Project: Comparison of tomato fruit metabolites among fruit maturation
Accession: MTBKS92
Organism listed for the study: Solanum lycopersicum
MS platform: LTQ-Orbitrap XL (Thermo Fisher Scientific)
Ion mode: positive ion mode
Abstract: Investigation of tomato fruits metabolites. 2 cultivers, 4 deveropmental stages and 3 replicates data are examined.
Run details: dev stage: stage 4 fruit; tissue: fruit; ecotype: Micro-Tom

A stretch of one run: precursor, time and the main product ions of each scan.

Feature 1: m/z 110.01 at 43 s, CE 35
109.54 | 1000

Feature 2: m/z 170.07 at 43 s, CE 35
169.58 | 1000

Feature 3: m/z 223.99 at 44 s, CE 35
223.49 | 1000

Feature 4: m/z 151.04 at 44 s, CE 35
150.52 | 1000

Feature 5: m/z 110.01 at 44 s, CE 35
109.61 | 1000

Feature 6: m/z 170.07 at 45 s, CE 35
169.54 | 1000

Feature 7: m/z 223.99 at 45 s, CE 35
223.52 | 1000

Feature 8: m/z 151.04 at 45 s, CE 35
150.49 | 1000

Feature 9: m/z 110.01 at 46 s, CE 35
109.58 | 1000

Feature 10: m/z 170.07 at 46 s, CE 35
169.54 | 1000

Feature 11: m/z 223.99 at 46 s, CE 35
223.51 | 1000

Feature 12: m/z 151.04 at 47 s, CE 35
150.47 | 1000

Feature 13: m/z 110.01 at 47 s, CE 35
109.63 | 1000

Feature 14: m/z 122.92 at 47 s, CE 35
122.43 | 1000

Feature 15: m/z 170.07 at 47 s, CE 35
169.54 | 1000

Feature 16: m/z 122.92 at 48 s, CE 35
122.53 | 1000

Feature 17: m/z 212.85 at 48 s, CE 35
212.46 | 1000

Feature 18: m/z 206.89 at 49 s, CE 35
206.39 | 1000

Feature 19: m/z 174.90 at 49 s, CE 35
174.54 | 1000

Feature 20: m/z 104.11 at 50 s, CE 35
103.56 | 1000

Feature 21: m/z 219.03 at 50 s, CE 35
218.58 | 1000

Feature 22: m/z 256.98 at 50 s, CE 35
166.47 | 1000
240.03 | 42
248.25 | 31

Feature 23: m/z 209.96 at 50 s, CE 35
209.49 | 1000

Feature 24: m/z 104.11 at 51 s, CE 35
103.55 | 1000

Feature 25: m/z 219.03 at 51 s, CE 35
218.54 | 1000

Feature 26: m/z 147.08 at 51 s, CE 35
146.57 | 1000

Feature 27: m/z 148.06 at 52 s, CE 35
110.85 | 1
147.69 | 1000

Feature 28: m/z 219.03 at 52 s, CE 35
218.55 | 1000

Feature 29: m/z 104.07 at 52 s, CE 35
103.52 | 1000

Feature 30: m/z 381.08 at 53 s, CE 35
380.67 | 1000
